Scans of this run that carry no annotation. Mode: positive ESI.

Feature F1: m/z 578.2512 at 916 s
strong (>30%): 322.0129 323.0085 519.3032 560.2473
medium (5-30%): 102.0893 286.2646 324.0079 343.0266 353.1948 395.2164 518.0294 524.2529 525.2279 526.2316 534.2436 564.2112 576.3037 578.2578

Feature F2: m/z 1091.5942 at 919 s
strong (>30%): 496.3354
medium (5-30%): 104.1052 478.3180 497.3407 498.3480 1091.5938
weak (<5%): 184.0730 459.2479 479.3253 518.3214 534.2949 546.3458 552.2348 991.6605 992.6727 993.6708 1055.5619 1056.5792

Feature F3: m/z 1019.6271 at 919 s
strong (>30%): 104.1041 496.3387
medium (5-30%): 105.1047 478.3246 480.3124 497.3469 534.2842 552.2646 991.6642 1019.6335
weak (<5%): 284.0013 479.3372 494.2555 550.2418 553.2410 554.2486 632.2279 992.6698

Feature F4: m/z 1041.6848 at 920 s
strong (>30%): 104.1042 496.3367 546.3561 1041.6805
medium (5-30%): 478.3218 497.3383 528.3458 547.3525
weak (<5%): 105.1045 184.0729 313.2602 378.9842 459.2381 479.3303 498.3390 510.3359 518.3196 548.3672

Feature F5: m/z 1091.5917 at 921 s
strong (>30%): 496.3322
medium (5-30%): 104.1060 478.3250 497.3356 1091.5953
weak (<5%): 105.1089 184.0726 479.3375 479.4216 496.9563 498.3394 518.3287 519.3226 546.3470 991.6813 992.6835 993.6680 1056.5594

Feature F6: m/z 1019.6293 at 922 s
strong (>30%): 104.1030 496.3360
medium (5-30%): 478.3273 479.3318 497.3395 534.2986 552.2615
weak (<5%): 105.1082 282.0156 459.2408 460.2417 498.2214 498.3304 518.3192 537.2565 555.2410 599.2643 1019.6444

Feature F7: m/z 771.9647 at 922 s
strong (>30%): 104.1059 496.3352
medium (5-30%): 105.1060 478.3242 497.3383
weak (<5%): 124.9961 184.0867 252.9400 327.8992 342.0675 342.3322 459.2435 494.2158 498.3365 535.2870 555.2432 594.2925 655.3412

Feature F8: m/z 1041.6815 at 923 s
strong (>30%): 104.1051 496.3379 546.3548 1041.6775
medium (5-30%): 105.1050 184.0746 478.3271 497.3349 528.3444 547.3625 548.3626
weak (<5%): 258.1072 378.9814 459.2527 478.4831 479.3369 518.3150 529.3426

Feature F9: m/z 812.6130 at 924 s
strong (>30%): 459.2463 518.3209 812.6086
medium (5-30%): 98.9813 104.1030 124.9904 478.3205 496.3326 519.3106 544.3500 674.9821 718.5839
weak (<5%): 65.9108 308.0319 429.8361 610.2051 740.1235 768.3467

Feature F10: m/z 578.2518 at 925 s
strong (>30%): 102.0854 322.0067 561.2404
medium (5-30%): 223.9114 296.9507 309.0499 320.0169 334.8541 339.2851 363.9330 474.1833 488.2467 497.3661 511.3057 534.2915 548.2801 559.4108 562.5289

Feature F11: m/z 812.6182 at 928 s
strong (>30%): 518.3254 812.6214
medium (5-30%): 102.0473 104.1055 105.1045 125.0005 316.0352 352.0056 459.2737 485.0812 496.3274 498.2443 503.7734 519.3164 522.3458 544.3433 759.1846 809.5904

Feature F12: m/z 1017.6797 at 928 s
strong (>30%): 104.1033 496.3392 1017.6820
medium (5-30%): 124.9936 184.0715 185.0717 263.0563 460.2250 475.1633 478.3091 496.5095 497.3529 519.3143 522.3536 523.3523 544.3311 582.2230 699.3710

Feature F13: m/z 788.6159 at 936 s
strong (>30%): 788.6060
medium (5-30%): 104.1029 485.2471 496.3190 513.1406 594.1882 752.7268 761.8958
weak (<5%): 328.3853 339.2218 428.3252 443.8609 472.0185 480.2999 562.8016 662.2506 675.2344 714.9097

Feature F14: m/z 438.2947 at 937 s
strong (>30%): 266.2809 306.3205 337.1559 362.3672 405.2451 420.2726
medium (5-30%): 268.2697 284.7264 285.2811 359.2550 422.2859

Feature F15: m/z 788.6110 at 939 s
strong (>30%): 788.6065
medium (5-30%): 98.9788 104.0972 125.0022 133.1046 382.1356 431.9234 499.1399 518.4202 585.1967 692.3400 758.5148
weak (<5%): 351.2153 415.2705 592.4515 614.2525 676.2684 728.4081

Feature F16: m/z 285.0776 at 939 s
strong (>30%): 285.0762
medium (5-30%): 119.0642 127.0142
weak (<5%): 99.9976 105.0558 114.0188 120.0732 125.0171 126.0158 143.0529 256.9976 257.1097 259.0750 259.2763 260.0585 270.0503 272.0359 273.9918

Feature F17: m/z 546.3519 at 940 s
strong (>30%): 104.1096 414.2935 485.2589 546.3493
medium (5-30%): 91.0498 95.0757 107.0760 124.9894 254.1898 332.9984 334.8744 415.3018 432.3114 480.3676 528.3121 539.1058 544.3434
weak (<5%): 405.0716

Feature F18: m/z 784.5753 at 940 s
strong (>30%): 784.5854
medium (5-30%): 104.0967 118.0673 184.0840 307.2122 320.2585 339.0355 406.9952 458.1618 468.7760 476.9351 545.7520 549.2618 603.3840 694.1044 723.5237 759.5540 781.7661

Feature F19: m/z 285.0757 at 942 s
strong (>30%): 285.0779
medium (5-30%): 257.0794
weak (<5%): 117.0589 119.0655 131.0533 132.0556 139.0001 143.0619 180.0825 219.2774 255.0577 258.0819

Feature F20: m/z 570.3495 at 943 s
strong (>30%): 104.1038 509.2552
medium (5-30%): 98.9788 108.0536 184.0813 386.1916 391.2450 433.8880 434.9151 452.2876 460.5013 472.3033 473.1729 474.1044 510.2255 546.9293 552.4601 568.3583

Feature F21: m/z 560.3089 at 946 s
strong (>30%): 104.1093 501.2500 560.3079
medium (5-30%): 230.8027 251.0349 271.0648 334.1634 364.8824 373.2233 502.2393
weak (<5%): 233.9365 279.0683 377.8377 486.2779 504.2993 523.2868 526.2973 528.3467

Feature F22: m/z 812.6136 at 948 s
strong (>30%): 522.3463 812.6024
medium (5-30%): 104.1040 110.0711 124.9859 184.0853 301.0534 339.2923 348.1509 366.0545 379.1906 379.9286 523.3710 524.3633 544.3328 545.3404 560.3181 731.4337

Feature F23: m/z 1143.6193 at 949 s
strong (>30%): 522.3516
medium (5-30%): 104.1032 485.2711 504.3422 523.3577 524.3548 544.3360 1143.6304
weak (<5%): 184.0727 486.2724 505.3343 545.3319 560.3102 1043.6901 1044.6888 1045.7231 1107.6047 1109.6082

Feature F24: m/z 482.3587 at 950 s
strong (>30%): 104.1035 482.3569
medium (5-30%): 124.9991 480.3406
weak (<5%): 86.0918 98.9798 105.1036 109.0948 279.0119 303.2193 308.2655 339.2788 340.3099 367.1654 438.2616 463.3412 479.7114 479.9564

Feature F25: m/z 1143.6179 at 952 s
strong (>30%): 104.1028 522.3529
medium (5-30%): 485.2686 504.3523 505.3328 523.3495 524.3609 544.3272 545.3384 1043.6925 1143.6169
weak (<5%): 299.1006 339.2809 486.2581 520.3579 723.5239 839.4409 1107.6732

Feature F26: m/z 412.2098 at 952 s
strong (>30%): 104.1015 412.2071
medium (5-30%): 98.9843 109.0974 118.9784 124.9974 303.9613 305.2542 319.1855 330.8920 335.3123 339.2640 339.3743 360.2207 366.1606 394.1888 396.2244 407.1780

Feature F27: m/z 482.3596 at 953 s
strong (>30%): 104.1019 480.3423 482.3546
medium (5-30%): 124.9949
weak (<5%): 86.0841 98.9818 102.0301 105.1005 125.9969 184.0590 277.2244 287.9593 339.2819 340.2949 366.8911 462.3182 464.3126 480.1229

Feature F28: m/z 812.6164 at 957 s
strong (>30%): 812.6162
medium (5-30%): 104.1078 112.0340 124.9987 184.0630 185.0676 299.1047 348.0522 364.0792 396.9883 449.1708 468.4510 505.3045 531.5939 627.5651 702.2139 703.3814 764.3948

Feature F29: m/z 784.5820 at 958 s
strong (>30%): 784.5787
medium (5-30%): 104.1007 184.0998 264.0583 339.0380 403.9975 502.7572 708.1212 741.7076 769.6122
weak (<5%): 360.9496 484.8638 542.9788 544.2977 545.9070 600.4863 671.1945 780.5588

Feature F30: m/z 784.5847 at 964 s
strong (>30%): 784.5834
medium (5-30%): 98.9784 104.1110 124.9987 184.0872 291.1688 467.0934 470.2480 503.3167 522.3500 556.1569 584.3147 601.4852 663.8139 673.2392 694.1469 715.4172 749.4966

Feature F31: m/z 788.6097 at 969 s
strong (>30%): 788.6148
medium (5-30%): 108.0542 125.0003 184.0629 370.9073 404.2260
weak (<5%): 280.2609 488.8926 513.9695 544.2394 628.1199 630.0833 651.9673 670.0005 745.7689 756.3841 774.2284 781.5933

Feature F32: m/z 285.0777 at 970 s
strong (>30%): 285.0764
medium (5-30%): 125.0235
weak (<5%): 91.0497 105.0267 116.9952 117.0632 118.0619 121.0866 137.9996 140.9955 154.0312 181.0867 257.0814 259.0848 280.9027

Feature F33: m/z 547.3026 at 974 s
strong (>30%): 414.2939 415.2958
medium (5-30%): 104.1013 109.0951 405.3007 416.3223 432.3148 444.9266 503.2677 545.3333
weak (<5%): 105.0651 297.1640 419.8260 450.3264 485.2776 505.0312 505.2827 506.8922

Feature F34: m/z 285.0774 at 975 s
strong (>30%): 285.0768
medium (5-30%): 127.0060
weak (<5%): 113.0009 116.0560 117.0473 154.0385 156.0491 163.0140 201.9947 255.0612 258.1396 259.0946 262.9012

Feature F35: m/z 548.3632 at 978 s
strong (>30%): 414.3007 548.3652
medium (5-30%): 104.1071 124.9960 415.2993 530.3638
weak (<5%): 95.0794 98.9896 103.0310 107.0783 184.0722 288.9793 339.2638 396.2961 432.3132 454.2897 504.2674 531.3529

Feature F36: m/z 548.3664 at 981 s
strong (>30%): 414.2946 548.3654
medium (5-30%): 104.1031 415.2972 530.3557
weak (<5%): 86.0931 105.0638 119.0804 121.0935 124.9967 297.2446 332.2085 405.2852 416.2982 432.3051 433.3110 531.3560 546.3293

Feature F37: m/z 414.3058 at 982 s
strong (>30%): 107.0885 321.2424 332.2228 339.2682 339.3494 339.9627 348.8758 355.2758 356.2251 356.7226 372.1129
medium (5-30%): 399.2413 409.7580

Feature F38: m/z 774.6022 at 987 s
strong (>30%): 724.5301 774.5970
medium (5-30%): 184.0764 274.9356 297.2523 345.1375 372.1924 427.9829 428.8830 477.4097 549.2661 572.1324 584.8730 615.2247 623.8825 654.6125 715.8185 725.0739

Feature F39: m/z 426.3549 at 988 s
strong (>30%): 426.3509
medium (5-30%): 100.0716 292.8136 299.2452 304.0240 310.8173 311.2561 326.8177 332.8944 334.8877 341.0700 345.2018 362.9264 363.9044 367.3419 369.2710 380.4436 424.3249

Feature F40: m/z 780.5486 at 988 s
strong (>30%): 780.5422
medium (5-30%): 124.9952 298.0570 317.8979 368.2865 393.1240 401.8326 410.2997 483.8116 561.8901 583.0944 588.7524 637.5360 639.4919 689.8871 721.4590 726.0109 743.6025

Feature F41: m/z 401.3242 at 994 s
strong (>30%): 98.9795 150.0068 269.9127 277.2012 282.1658 283.2598 295.2309 296.2157 297.2244 308.8982 335.9443 345.9109 361.9005 365.2901 366.2932
medium (5-30%): 92.0386 358.9389 379.8972

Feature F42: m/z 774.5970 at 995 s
strong (>30%): 774.6068
medium (5-30%): 104.1161 196.2004 267.9919 317.1842 358.7518 387.2859 414.9890 418.3023 480.1147 498.8808 499.9333 548.2064 552.7966 602.9284 655.0878 678.2927 759.1561

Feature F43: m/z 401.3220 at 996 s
strong (>30%): 277.1942 283.2527 295.2185 296.2103 311.2755 316.8432 350.8881 365.3050 390.2412
medium (5-30%): 89.0017 295.0186 295.6906 297.0361 357.8971 364.8232 386.3621

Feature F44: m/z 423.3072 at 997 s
strong (>30%): 423.3082
medium (5-30%): 265.9980 280.1058 338.0325 341.2002 345.2189 346.9802 350.3491 357.0235 367.2761 381.0411 397.0497 405.2825 407.3455 411.8766
weak (<5%): 151.1344 379.0074 387.0525

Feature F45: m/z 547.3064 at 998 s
strong (>30%): 414.2979
medium (5-30%): 104.1015 109.0950 415.3025 432.3070
weak (<5%): 119.0707 124.9963 147.1190 273.2152 292.2186 339.2528 347.1405 359.1952 392.8799 413.8878 416.3576 529.3666 530.3546

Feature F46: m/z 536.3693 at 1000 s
strong (>30%): 536.3675
medium (5-30%): 104.1086 468.8844 518.3507 519.3495
weak (<5%): 317.0873 323.9917 340.8646 351.9383 353.3242 376.9755 394.9937 400.8654 411.0252 414.9367 428.9398 475.2949 511.8655

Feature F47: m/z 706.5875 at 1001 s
strong (>30%): 124.9941 184.0726 497.1738 592.2989 703.5759
medium (5-30%): 104.1163 109.0916 119.0961 131.0759 311.8838 316.0321 317.0461 364.9908 500.9916 512.7448 519.4062 654.4000 686.5345

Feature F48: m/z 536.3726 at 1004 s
strong (>30%): 536.3686
medium (5-30%): 104.1039 125.0004 263.1085 354.6656 466.8955 511.8472 517.2368 518.3349
weak (<5%): 91.0404 309.2661 338.1233 363.1607 378.9003 404.8055 432.1645 446.9680 463.1798

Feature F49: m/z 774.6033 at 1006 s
strong (>30%): 774.5954
medium (5-30%): 93.0601 184.0835 407.0139 510.3656 569.9603 588.2199 592.3591 595.1865 619.8348 623.0258 644.1494 674.4256 687.0431 726.2781 735.3000 742.1587 759.5663

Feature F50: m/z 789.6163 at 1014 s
strong (>30%): 789.6165
medium (5-30%): 102.0858 104.1046 124.9986 184.0742 185.0702 257.8535 325.8670 369.8392 459.8251 483.3081 491.2185 511.9713 516.7761 535.2385 660.1399 725.6393 757.3867

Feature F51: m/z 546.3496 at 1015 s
strong (>30%): 414.2971 487.2868
medium (5-30%): 98.0506 107.0748 109.1241 121.0991 135.0868 161.1390 341.3592 361.2660 369.8697 381.8536 384.8043 391.1847 407.1609 415.3004 432.3076 488.2777

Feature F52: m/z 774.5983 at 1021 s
strong (>30%): 774.5963
medium (5-30%): 104.0996 367.9692 372.0789 375.2555 386.7551 387.3107 458.9926 470.2095 498.9734 547.3207 617.7901 621.7583 686.7672 691.8226 696.7145 738.5171 759.4818

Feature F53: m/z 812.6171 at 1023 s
strong (>30%): 812.6066
medium (5-30%): 104.1059 124.9995 184.0671 588.3945 653.9261
weak (<5%): 321.1823 334.0300 387.2463 423.3416 464.3021 468.4364 512.7891 554.2662 591.1597 628.5688 655.8673 677.2053

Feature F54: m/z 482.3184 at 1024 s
strong (>30%): 341.3071
medium (5-30%): 98.9799 117.0968 133.0951 246.1678 300.0517 310.3050 340.2865 342.3217 343.3177 349.9655 377.9324 401.9398 420.9792 430.1351 446.0390 446.9395 463.3502

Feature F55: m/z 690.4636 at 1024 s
strong (>30%): 124.9918 301.0403 325.2303 330.1887 356.0278 390.9312 398.8613 402.1839 503.3102 515.8695 518.7747 529.3441 540.5057 579.2581 616.7568 635.2541 663.3090 688.4915

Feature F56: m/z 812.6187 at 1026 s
strong (>30%): 812.6113
medium (5-30%): 98.9768 124.9911 184.0804 574.2480 627.5323
weak (<5%): 244.1301 285.0144 425.8485 478.7865 508.3227 588.1061 660.1683 696.0841 699.3093 719.2112 725.4357 791.6439

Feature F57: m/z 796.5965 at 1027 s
strong (>30%): 104.0975 184.0719 292.0648 305.9803 412.0565 432.1643 487.2575 524.3765 528.8716 656.3954 702.2388 722.4557 758.0020 759.4431 772.0248 778.4977 780.5704 796.5898

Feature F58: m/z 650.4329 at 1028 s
strong (>30%): 98.9742 106.1075 278.1179 328.1671 346.0036 347.1570 350.9643 366.9810 367.1512 369.8833 463.2241 471.2144 488.8420 520.8136 524.3658 550.1023 587.9362 647.2958

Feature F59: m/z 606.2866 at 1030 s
strong (>30%): 102.0949 104.1061 322.0065 323.0110
medium (5-30%): 272.1295 296.0621 324.0084 339.0948 452.2726 488.2874 507.1330 526.3586 534.3075 548.2234 553.2941 564.2346 588.2678 596.7442

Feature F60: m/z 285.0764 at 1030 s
strong (>30%): 285.0775
weak (<5%): 90.0295 103.0465 116.9945 117.0520 118.0641 119.0622 125.0041 125.0696 134.0636 137.9940 151.9471 157.0337 193.0848 256.8487 257.0964 268.2680 269.1123

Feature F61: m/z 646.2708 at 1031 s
strong (>30%): 646.2751
medium (5-30%): 102.0827 104.1090 459.2774 546.3495 628.2585 644.4696
weak (<5%): 143.0148 285.0090 300.0208 301.2652 488.8694 524.3508 527.1738 578.1644 606.2883 608.2779 644.2857

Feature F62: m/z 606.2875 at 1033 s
strong (>30%): 102.0835 262.9209 322.0108 517.2468 518.2639 524.3715 588.2812
medium (5-30%): 121.0408 274.9617 320.0240 323.0202 381.8125 391.9279 448.2667 587.3989 589.3622 590.2578 606.2892

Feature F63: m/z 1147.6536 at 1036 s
strong (>30%): 104.1036 524.3689
medium (5-30%): 506.3600 525.3701 546.3439 547.3445 1147.6588
weak (<5%): 102.0847 305.9762 487.2711 488.2874 507.3715 526.3765 712.4390 1097.6556 1111.6324 1112.6154 1145.6877

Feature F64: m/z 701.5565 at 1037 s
strong (>30%): 701.5656
medium (5-30%): 104.1027 105.1032 106.1321 125.0008 184.0818 185.0923 288.0377 347.0432 443.0025 506.3541 524.3797 525.3705 546.3409 547.3463 585.2458 685.6638 687.3131

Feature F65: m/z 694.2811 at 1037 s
strong (>30%): 104.1073 546.3485 580.2858 582.2899
medium (5-30%): 102.0848 272.9902 281.9998 506.3516 579.2921 581.2868 598.2952 599.3562 600.2888 623.3151 691.2742 691.4493 692.2939 694.2909

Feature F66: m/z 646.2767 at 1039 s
strong (>30%): 646.2759
medium (5-30%): 103.1010 104.1022 459.2654 491.3416 506.3488 546.3522 562.3069 582.3197 617.2924
weak (<5%): 305.2545 320.0772 459.3932 496.2302 537.2940 565.1580 580.2597 629.5034

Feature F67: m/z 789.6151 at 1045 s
strong (>30%): 789.6085
medium (5-30%): 651.5172 738.3431
weak (<5%): 115.9801 124.9956 184.0566 185.0700 334.2002 337.2574 364.8094 452.8744 546.3497 652.5354 658.7811 676.2144 699.2201 716.7784 756.0434

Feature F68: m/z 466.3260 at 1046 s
strong (>30%): 98.9870 294.3124 307.2904 312.2645 323.9485 400.8615 448.3067
medium (5-30%): 290.8475 295.9303 296.3204 321.0827 335.2447 375.0244 385.1956 392.0875 397.2036 419.2053 441.8306

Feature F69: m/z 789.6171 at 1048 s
strong (>30%): 789.6151
medium (5-30%): 96.0848 125.0002 264.2769 303.1298 321.1280 337.2873 379.8702 401.8239 592.3453 651.5344 665.7142 678.7053 770.0340 784.6211 785.3184
weak (<5%): 184.0678 521.4983

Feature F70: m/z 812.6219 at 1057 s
strong (>30%): 812.6189
medium (5-30%): 104.1089 184.0769 571.2350
weak (<5%): 86.0937 99.0047 105.1049 264.2629 265.1614 318.0144 390.8415 464.2267 468.8076 547.3260 627.5329 628.5345 690.6354 792.0813

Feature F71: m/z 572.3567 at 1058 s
strong (>30%): 513.2849
medium (5-30%): 104.1032 123.0754 133.1144 264.2610 285.0774 303.3000 311.2964 328.8967 392.8530 395.9869 409.8387 429.8925 442.2906 476.2646 506.3632 543.9081 551.9371

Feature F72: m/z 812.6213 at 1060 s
strong (>30%): 812.6126
medium (5-30%): 104.1030 124.9969 184.0760 627.5164
weak (<5%): 144.0165 184.1587 185.0758 349.1731 390.1304 424.3236 433.1419 478.1354 628.5289 628.7156 756.5762 797.4704 808.0598

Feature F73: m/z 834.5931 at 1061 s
strong (>30%): 119.0795 283.9952 303.0180 320.8503 424.1890 451.1411 492.2510 525.2654 551.2749 575.4916 630.5883 651.5243 698.8520 761.9774 776.5173 784.5792 818.0956 820.5061

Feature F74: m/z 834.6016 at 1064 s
strong (>30%): 834.6013
medium (5-30%): 263.2444 285.0861 316.9861 334.9313 391.1728 399.1745 413.6750 429.9604 446.7425 488.8722 499.1387 571.1141 576.5300 652.6047 685.5645 722.1343 761.9521

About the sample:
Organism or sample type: Homo sapiens
Acquired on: micrOTOF-Q II
Preparation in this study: Venous blood extracted with acetonitrile-methanol (1:1); reverse phase C18 LC, electrospray positive mode on a micrOTOF-Q II.
Material: blood
Clinical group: COVID-19 (SARS-CoV-2), hospitalized
Method: reverse phase C18, ESI positive, micrOTOF-Q II
Extract: acetonitrile-methanol (1:1)
Dataset: Randomized clinical trial for the treatment of moderate to severe cases of the disease caused by the new coronavirus-2019 with chloroquine and placebo versus chloroquine and colchicine
Repository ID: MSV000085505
